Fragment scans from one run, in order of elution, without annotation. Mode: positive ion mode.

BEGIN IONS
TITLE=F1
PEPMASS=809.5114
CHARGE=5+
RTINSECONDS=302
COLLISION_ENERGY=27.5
283.2636 20
309.2792 100
315.0747 21
353.1510 18
394.5964 22
662.9393 21
740.5783 25
1383.5940 26
1829.5442 27
END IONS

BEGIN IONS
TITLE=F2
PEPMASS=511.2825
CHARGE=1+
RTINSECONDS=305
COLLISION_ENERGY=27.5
67.0499 6
91.9521 14
112.9520 7
142.9388 100
411.8225 10
466.9155 9
END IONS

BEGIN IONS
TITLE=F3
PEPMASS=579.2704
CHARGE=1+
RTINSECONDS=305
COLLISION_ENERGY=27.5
91.9489 26
91.9551 11
92.0895 8
104.1074 13
124.0313 8
142.9394 31
164.9210 100
180.8049 8
184.0740 27
199.1930 7
508.3645 8
526.1749 8
END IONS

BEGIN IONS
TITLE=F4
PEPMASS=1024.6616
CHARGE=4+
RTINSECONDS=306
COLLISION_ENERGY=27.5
309.2790 100
310.2824 21
320.1620 14
973.7838 19
1088.9586 22
1114.2684 17
2031.7853 25
2395.9644 23
END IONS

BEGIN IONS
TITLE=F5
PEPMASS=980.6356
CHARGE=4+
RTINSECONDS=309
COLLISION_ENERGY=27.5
283.1758 8
307.2643 13
309.2792 100
310.2833 20
321.9913 9
388.9521 9
693.7230 12
847.6629 11
END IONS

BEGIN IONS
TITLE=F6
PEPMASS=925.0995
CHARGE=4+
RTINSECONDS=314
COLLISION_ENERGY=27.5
309.2799 100
310.2842 19
355.1706 12
444.4751 13
506.1928 15
650.0223 17
853.5625 16
1040.9000 16
1099.3412 18
1603.9766 21
1682.7545 15
2753.3083 20
3626.5681 26
END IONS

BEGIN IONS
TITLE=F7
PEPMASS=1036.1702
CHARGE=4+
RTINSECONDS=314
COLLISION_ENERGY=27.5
309.2807 100
310.2831 12
336.2185 11
504.5454 13
2127.6641 18
END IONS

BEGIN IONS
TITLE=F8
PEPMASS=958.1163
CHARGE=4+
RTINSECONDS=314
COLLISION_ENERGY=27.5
309.2800 100
310.2835 17
416.4578 11
508.5103 16
1243.5399 12
1583.6979 11
3672.0391 13
END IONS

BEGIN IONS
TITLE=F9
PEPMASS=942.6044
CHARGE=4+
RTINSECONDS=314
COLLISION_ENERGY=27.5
269.6719 4
309.2791 22
310.2833 8
505.5072 6
721.5117 7
942.6072 100
1134.2125 6
END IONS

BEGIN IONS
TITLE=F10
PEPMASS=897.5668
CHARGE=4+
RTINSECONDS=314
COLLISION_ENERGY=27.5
254.6063 14
283.2658 20
302.1991 19
309.2798 100
310.2841 25
326.3795 16
343.0820 20
668.4609 23
1476.3296 28
2184.3940 25
2760.2522 31
3166.5669 35
END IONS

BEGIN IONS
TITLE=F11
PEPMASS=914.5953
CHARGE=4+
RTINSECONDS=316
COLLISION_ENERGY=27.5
283.2608 8
307.2649 16
309.2799 100
310.2830 15
327.2015 11
327.6701 8
371.2312 9
399.6620 8
405.7697 9
440.6668 11
640.3192 10
1090.8988 12
1595.5322 12
2043.6119 12
2466.7253 14
END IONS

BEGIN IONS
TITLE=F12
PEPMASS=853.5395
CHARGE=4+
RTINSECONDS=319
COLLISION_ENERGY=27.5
270.4423 14
283.2636 17
286.0464 17
309.2797 100
342.1234 16
1251.0651 26
1495.9679 27
1732.2068 23
END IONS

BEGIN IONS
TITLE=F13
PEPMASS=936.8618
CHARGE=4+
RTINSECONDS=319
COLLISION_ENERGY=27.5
309.2792 100
310.2827 22
415.1801 13
416.1809 25
472.2441 19
473.2473 14
527.3043 11
528.3065 16
529.3124 20
565.2291 10
582.2438 13
629.9147 12
676.3604 10
733.4299 18
1078.7079 11
1615.6089 12
1806.8418 11
2625.1812 13
END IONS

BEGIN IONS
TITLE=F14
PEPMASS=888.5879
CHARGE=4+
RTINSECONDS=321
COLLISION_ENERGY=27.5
307.2624 7
309.2795 100
310.2835 33
435.9181 8
612.5330 12
1091.2341 10
1540.0118 11
3520.6531 12
END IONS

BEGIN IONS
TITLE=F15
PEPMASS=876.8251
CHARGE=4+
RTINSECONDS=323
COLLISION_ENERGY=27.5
309.2798 100
310.2828 15
376.8087 7
399.1393 7
404.6463 9
639.5972 8
652.9546 12
803.7744 10
813.9308 10
871.7288 10
923.9988 9
1628.6417 10
END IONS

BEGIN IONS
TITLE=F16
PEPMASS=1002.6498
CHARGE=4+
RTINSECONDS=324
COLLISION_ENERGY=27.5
309.2797 100
310.2826 10
354.0925 6
363.9452 6
371.2271 7
489.1924 7
839.9876 8
867.1802 8
1337.9072 8
1752.6501 9
END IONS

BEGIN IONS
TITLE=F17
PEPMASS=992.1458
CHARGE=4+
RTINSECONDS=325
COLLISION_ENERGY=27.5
283.1729 5
288.8376 5
295.1734 6
309.2791 100
310.2823 19
405.2650 6
416.6276 7
422.2299 6
694.1897 7
END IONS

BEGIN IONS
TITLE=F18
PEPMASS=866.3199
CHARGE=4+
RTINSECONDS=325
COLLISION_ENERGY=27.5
265.1416 7
309.2795 100
310.2840 10
324.8551 8
466.4190 9
505.2330 8
508.4359 15
1594.1920 11
2297.4546 13
3322.8845 13
END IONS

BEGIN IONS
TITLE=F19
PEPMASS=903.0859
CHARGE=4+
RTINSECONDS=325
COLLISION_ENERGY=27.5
263.1183 8
309.2799 100
310.2823 20
392.6026 10
508.5060 13
744.8600 12
997.7919 12
1271.8361 11
2120.3635 13
2483.5190 12
2640.4900 14
2647.1284 17
END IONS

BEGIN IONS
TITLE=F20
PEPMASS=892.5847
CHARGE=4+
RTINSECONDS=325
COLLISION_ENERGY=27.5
309.2800 100
310.2820 16
474.4646 12
523.8024 16
616.1629 15
2980.0493 19
END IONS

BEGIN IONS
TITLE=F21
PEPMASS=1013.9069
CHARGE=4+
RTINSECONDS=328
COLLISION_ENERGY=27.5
309.2796 100
310.2832 24
317.2542 9
360.6486 10
465.8842 9
715.7526 9
937.3060 9
966.7474 12
967.5216 10
1563.7371 14
2332.0955 13
2339.0317 11
3525.7300 16
3700.6975 14
END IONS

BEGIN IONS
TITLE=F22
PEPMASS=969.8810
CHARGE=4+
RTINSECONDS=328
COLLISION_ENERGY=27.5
283.2656 6
309.2793 100
309.6382 7
310.2847 19
321.7637 6
418.5002 6
559.9536 7
586.7723 7
721.8832 7
1042.0859 7
1399.5995 7
END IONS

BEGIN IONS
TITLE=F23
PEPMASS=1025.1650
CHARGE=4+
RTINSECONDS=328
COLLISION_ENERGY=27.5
280.5105 8
309.2795 100
310.2847 27
332.0577 8
342.8141 10
413.1039 11
418.4977 10
435.7798 10
496.4437 11
630.9816 11
1103.7223 12
1262.9779 12
1538.9353 17
3305.3152 17
3943.2961 16
END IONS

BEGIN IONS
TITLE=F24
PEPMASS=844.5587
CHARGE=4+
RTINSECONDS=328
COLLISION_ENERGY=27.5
309.2788 100
310.2844 17
339.4087 6
344.2480 8
383.6279 7
488.8285 8
508.5530 10
661.4839 20
785.4826 11
903.7738 9
1459.2938 9
1865.7246 11
3185.7649 9
3319.1165 9
END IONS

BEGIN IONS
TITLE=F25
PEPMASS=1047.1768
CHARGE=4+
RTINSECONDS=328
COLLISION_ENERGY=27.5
309.2792 100
310.2817 26
415.0421 15
418.3775 14
421.2419 15
433.6976 11
1162.4591 20
1964.0002 19
2785.0503 19
END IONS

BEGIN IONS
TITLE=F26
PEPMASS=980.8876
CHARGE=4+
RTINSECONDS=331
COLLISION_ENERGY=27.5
309.2793 100
310.2835 14
322.5925 5
327.2007 9
328.6128 4
454.4320 6
548.0642 6
619.3904 6
804.1995 6
867.0726 6
1356.1654 7
1899.3967 7
1932.2513 8
2870.0474 8
END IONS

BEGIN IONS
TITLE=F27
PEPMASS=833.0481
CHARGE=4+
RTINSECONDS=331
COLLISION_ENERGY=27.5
243.0267 8
273.2223 6
283.1776 8
309.1882 9
309.2792 100
310.2824 18
358.5601 7
389.7177 7
663.8327 8
1361.0239 10
1591.3778 9
2159.9260 10
END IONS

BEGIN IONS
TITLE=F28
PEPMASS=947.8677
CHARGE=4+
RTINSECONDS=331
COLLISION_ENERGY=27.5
269.1393 5
273.3512 5
287.2971 5
309.2793 100
310.2845 20
371.2307 6
469.9764 6
514.4819 6
786.7840 9
1023.1281 8
1478.7335 9
2239.3523 8
2745.8762 8
3050.6963 8
END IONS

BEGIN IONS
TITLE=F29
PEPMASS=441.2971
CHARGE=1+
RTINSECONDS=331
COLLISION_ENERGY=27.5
82.0968 13
91.9529 33
365.6904 17
441.2978 100
END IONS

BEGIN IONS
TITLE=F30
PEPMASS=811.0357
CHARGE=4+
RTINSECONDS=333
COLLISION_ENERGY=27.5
289.1355 8
309.2805 100
310.2845 17
324.6125 10
507.9694 9
707.3126 11
1206.7631 11
END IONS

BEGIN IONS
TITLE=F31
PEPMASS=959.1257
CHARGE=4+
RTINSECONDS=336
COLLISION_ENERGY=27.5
309.2794 100
310.2830 21
327.2042 5
335.4298 5
777.4362 5
1163.4719 5
2216.1201 7
END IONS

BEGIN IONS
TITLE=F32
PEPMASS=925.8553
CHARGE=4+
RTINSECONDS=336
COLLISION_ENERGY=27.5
283.1752 6
309.2796 100
310.2824 14
323.0215 6
337.2766 10
339.7716 6
547.9838 7
561.6658 7
883.1824 8
1958.2401 9
END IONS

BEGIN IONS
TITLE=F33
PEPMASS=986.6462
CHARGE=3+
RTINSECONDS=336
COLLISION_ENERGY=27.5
247.2591 15
309.2799 100
824.9016 23
1098.4274 27
1154.5970 23
1426.4945 25
END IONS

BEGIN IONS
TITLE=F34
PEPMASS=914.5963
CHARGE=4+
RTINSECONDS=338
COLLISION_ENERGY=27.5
272.3479 7
273.4873 5
283.1767 7
304.6974 5
309.2796 100
310.2839 22
323.7625 6
497.4098 7
1042.6340 9
2884.8020 12
3213.7698 9
3414.2036 10
END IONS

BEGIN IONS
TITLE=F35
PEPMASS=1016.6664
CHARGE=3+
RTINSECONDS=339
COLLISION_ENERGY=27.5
261.6658 19
309.2807 100
320.7596 19
879.8214 25
1031.6968 26
2473.7983 28
END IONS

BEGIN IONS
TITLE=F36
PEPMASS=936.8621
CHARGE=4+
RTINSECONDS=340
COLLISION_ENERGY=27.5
283.1768 6
309.2794 100
310.2826 22
327.2060 8
375.9156 6
683.1035 9
2050.1079 9
2407.9556 10
END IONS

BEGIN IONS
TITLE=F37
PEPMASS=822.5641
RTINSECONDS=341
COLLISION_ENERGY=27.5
76.9602 2
86.0968 4
87.0448 5
89.0600 25
91.9485 5
91.9544 4
95.0496 3
95.0860 3
133.0864 14
184.0740 100
309.2792 26
310.2817 4
END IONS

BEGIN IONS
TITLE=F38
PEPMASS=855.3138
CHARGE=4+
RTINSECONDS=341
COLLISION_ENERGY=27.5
309.2792 100
310.2820 11
362.1277 6
443.5608 6
445.5890 6
651.3908 12
659.1208 7
674.9373 7
2734.8960 9
END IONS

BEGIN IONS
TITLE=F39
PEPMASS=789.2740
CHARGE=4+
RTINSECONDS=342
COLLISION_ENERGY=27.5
241.5283 7
259.4687 7
307.2679 9
309.2800 100
310.2833 16
313.0808 8
327.2046 9
349.9306 9
641.6274 9
1207.8346 11
1786.4517 13
1944.3030 12
END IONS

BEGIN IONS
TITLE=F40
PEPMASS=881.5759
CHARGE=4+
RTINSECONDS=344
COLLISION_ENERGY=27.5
306.3830 13
309.2783 100
310.2819 12
362.8249 12
460.1200 11
1804.3284 15
2173.5828 16
END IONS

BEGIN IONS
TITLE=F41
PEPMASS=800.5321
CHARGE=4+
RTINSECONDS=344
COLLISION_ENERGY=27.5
231.3593 5
309.2789 100
309.3106 10
310.2823 18
599.7237 7
782.5649 9
1133.7434 8
1307.4536 9
END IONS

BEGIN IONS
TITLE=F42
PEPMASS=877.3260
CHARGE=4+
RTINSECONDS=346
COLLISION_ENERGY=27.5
309.2804 100
310.2858 18
426.3380 11
569.8890 11
809.5195 19
2128.7378 18
2622.4380 17
END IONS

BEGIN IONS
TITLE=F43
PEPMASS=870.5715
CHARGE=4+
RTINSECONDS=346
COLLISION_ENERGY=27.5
309.2803 100
310.2854 18
358.8178 10
687.5046 15
811.4925 18
3467.3511 17
END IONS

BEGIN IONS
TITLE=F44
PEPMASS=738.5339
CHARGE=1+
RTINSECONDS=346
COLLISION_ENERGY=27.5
89.0602 73
91.9497 100
103.0380 25
240.0521 30
309.2784 49
373.8967 27
595.1273 31
634.6574 29
END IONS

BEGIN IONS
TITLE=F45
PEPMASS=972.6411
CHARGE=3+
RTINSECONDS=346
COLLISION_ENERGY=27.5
309.2796 100
310.2825 12
375.2954 11
508.3690 20
585.7747 13
633.2900 15
1146.8568 15
1967.3093 19
2098.7148 18
END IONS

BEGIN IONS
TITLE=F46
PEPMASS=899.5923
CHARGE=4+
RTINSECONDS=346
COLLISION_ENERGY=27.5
246.2633 7
254.9644 7
257.7940 7
309.2799 100
310.2841 16
342.0644 6
510.1605 7
712.0070 10
991.3912 8
1854.5941 11
END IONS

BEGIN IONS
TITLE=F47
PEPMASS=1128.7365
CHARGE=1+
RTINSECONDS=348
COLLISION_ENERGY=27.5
91.9523 35
96.1279 13
119.1321 12
146.0417 14
191.8579 15
219.1759 14
316.6689 17
358.8488 13
407.8398 15
461.2147 29
544.4934 15
563.2249 19
609.2678 100
665.3326 59
721.3904 38
END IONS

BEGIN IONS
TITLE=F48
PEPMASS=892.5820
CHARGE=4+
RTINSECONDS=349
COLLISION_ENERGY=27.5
261.0164 10
309.2796 100
310.2823 18
508.3311 12
711.0866 14
1599.8931 16
1600.3245 17
END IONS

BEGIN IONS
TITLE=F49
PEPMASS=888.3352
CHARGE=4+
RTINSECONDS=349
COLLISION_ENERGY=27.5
257.7650 8
309.2794 100
310.2832 18
395.6064 10
611.9304 11
638.9542 12
705.5107 30
829.5020 29
1054.4774 12
1345.3623 13
END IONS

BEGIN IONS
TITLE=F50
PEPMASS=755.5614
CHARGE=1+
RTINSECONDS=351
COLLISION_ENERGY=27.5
89.0602 61
90.9774 31
91.9490 100
91.9552 64
309.2801 55
422.4927 38
425.4229 37
468.1818 35
516.7706 38
556.3273 38
END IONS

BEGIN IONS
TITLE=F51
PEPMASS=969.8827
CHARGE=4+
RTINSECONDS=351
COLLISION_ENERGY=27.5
309.2791 100
310.2839 40
337.7003 16
689.0541 27
700.1782 18
765.4503 18
960.5903 20
3869.5571 26
END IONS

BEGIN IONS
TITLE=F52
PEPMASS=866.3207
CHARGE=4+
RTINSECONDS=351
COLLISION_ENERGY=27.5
265.1994 7
303.4492 8
309.2794 100
310.2848 25
361.1238 9
476.0457 8
497.0194 8
807.5225 10
971.2994 9
2685.5947 12
END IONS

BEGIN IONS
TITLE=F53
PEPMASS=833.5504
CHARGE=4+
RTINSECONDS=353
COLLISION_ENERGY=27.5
253.4361 4
287.0818 5
309.2791 100
310.2827 23
337.9452 6
365.8762 5
546.1505 6
682.9571 6
1593.1331 8
1981.4362 7
2817.7642 10
END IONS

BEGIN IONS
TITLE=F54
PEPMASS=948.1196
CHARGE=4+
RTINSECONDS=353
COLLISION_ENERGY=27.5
309.2794 100
310.2834 18
314.4238 13
378.7394 15
381.8960 11
459.1754 13
493.0604 13
551.2314 13
628.6219 14
632.9582 13
661.0693 11
779.2623 17
1500.2678 16
1587.5923 15
END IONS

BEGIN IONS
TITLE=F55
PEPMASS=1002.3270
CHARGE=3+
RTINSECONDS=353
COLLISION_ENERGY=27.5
239.1494 10
309.2794 100
310.2826 18
315.7258 7
423.3386 8
562.7141 8
1443.9231 10
1666.2905 11
2974.3394 11
END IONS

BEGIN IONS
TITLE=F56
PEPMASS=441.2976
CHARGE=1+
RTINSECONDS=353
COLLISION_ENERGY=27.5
91.9504 74
97.0003 18
127.1189 17
141.8497 17
197.2345 18
235.7622 20
336.9042 19
343.3043 19
356.0327 21
441.2990 100
END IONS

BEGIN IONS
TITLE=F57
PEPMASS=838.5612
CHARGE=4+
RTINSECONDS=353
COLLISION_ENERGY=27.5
283.2654 21
309.2796 53
387.3128 13
496.6210 12
628.1241 19
655.4961 100
668.6839 17
779.4875 83
838.5549 31
END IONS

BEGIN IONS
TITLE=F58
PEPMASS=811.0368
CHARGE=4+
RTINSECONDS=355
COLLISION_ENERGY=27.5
309.2798 100
310.2827 19
326.7960 6
745.8223 7
1085.3794 7
2699.7654 8
2837.5010 11
END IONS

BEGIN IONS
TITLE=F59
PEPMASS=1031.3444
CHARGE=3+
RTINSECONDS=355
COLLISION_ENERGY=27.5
251.1202 9
309.2793 100
310.2840 10
339.6449 11
438.6906 13
571.3493 14
2138.7395 18
2993.9385 18
END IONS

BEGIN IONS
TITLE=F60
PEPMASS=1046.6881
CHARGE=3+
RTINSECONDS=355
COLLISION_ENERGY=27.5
309.2790 100
310.2826 12
676.5367 17
699.0483 18
END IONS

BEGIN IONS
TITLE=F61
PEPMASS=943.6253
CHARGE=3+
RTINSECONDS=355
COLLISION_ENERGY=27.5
225.1028 9
293.4664 9
307.2631 11
309.2803 100
310.2824 19
323.9050 11
344.0970 9
1229.8092 14
1305.7660 14
END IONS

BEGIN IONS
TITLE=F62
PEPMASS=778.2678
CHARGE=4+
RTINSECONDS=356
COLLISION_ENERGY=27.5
309.2797 100
310.2825 18
508.3637 19
998.5295 12
1416.2991 11
1671.8741 11
END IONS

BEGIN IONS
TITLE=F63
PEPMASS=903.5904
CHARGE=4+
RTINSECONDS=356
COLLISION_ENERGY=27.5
268.0820 9
309.2797 100
310.2258 9
310.2830 17
313.2388 8
379.1029 10
468.4812 11
506.0452 11
634.9778 12
636.0511 12
653.6794 13
1334.9325 14
2170.2544 18
END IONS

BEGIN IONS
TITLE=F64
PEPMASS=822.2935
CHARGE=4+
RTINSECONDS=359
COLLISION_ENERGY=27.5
260.3472 5
309.2796 100
310.2841 13
380.9123 7
508.0643 7
573.1520 6
697.8822 8
708.6372 7
724.3893 8
732.6564 7
763.4933 8
988.2366 7
1161.4630 9
END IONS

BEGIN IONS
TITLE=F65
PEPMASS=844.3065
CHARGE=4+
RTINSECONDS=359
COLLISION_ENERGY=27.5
286.9753 6
309.2798 100
310.2815 14
335.9182 8
352.7491 7
448.4405 8
508.0799 9
661.4830 23
684.4197 9
743.9124 8
785.4863 13
811.2561 8
1230.4489 8
1367.3783 11
2034.4211 10
END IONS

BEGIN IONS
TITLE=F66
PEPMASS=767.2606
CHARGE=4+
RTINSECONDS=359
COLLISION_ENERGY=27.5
309.2794 100
311.2433 13
434.8464 13
1505.9420 18
1650.2257 22
2365.1702 24
2433.4431 20
END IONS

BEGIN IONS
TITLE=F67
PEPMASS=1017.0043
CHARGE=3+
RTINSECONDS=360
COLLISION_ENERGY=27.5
244.2443 6
270.4412 6
280.9200 7
309.2796 100
310.2829 14
323.6343 6
358.7777 6
584.0165 8
627.7335 9
649.9529 9
950.5637 9
985.1707 9
1598.0249 12
1996.2488 11
2735.8147 10
END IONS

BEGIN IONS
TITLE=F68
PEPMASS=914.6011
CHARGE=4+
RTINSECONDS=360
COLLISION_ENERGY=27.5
293.3806 9
309.2798 100
310.2825 26
334.6614 7
427.0173 8
439.4142 8
654.8914 8
1181.9863 11
1463.8296 11
1762.9137 9
1787.9316 12
END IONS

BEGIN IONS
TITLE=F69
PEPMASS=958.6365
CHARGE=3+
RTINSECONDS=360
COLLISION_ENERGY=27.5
214.6059 6
244.1778 5
274.8376 6
309.2799 100
310.2822 14
322.8466 6
348.2863 6
438.4771 7
472.8714 7
487.8781 7
520.2570 7
654.5123 10
804.7079 8
END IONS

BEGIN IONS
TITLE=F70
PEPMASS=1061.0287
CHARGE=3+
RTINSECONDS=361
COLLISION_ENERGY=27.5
237.1224 11
256.8870 12
275.3377 12
309.2790 100
310.2835 18
558.7595 14
930.7958 19
1574.3679 19
2568.9275 21
END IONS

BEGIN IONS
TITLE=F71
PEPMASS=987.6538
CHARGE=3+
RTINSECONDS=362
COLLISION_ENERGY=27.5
309.2798 100
310.2820 7
381.7769 6
977.2888 8
1108.0808 7
1118.1921 7
1358.5182 7
2157.8765 8
2176.1868 8
END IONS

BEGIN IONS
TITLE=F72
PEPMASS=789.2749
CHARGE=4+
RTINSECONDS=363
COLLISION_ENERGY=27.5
243.9979 7
252.7737 7
309.2796 100
1363.5133 12
1559.4539 12
END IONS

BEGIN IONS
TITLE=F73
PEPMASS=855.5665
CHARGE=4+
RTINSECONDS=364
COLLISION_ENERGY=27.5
235.1378 6
261.4619 6
263.6702 8
273.2600 6
309.2796 100
310.2831 20
494.7556 8
749.1786 8
827.1026 9
1070.0012 10
1071.5774 8
1438.4110 11
1541.4646 9
1710.8658 9
2761.7820 12
END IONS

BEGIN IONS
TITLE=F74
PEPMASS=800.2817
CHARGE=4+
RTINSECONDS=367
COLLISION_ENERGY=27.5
223.7920 5
240.8091 6
284.8715 6
294.7097 7
309.2798 100
310.2842 15
383.2434 8
426.2801 7
841.0743 7
2606.3159 10
END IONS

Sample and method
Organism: Mus musculus
Instrument: Thermo Q Exactive Orbitrap
Sample: material: blood plasma; medium: control diet; treatment: dimethyl fumarate; chromatography: Reversed phase; Thermo Acclaim C30 (150 x 2.1mm,3um); sample source: Plasma; diet: ctrl
Title: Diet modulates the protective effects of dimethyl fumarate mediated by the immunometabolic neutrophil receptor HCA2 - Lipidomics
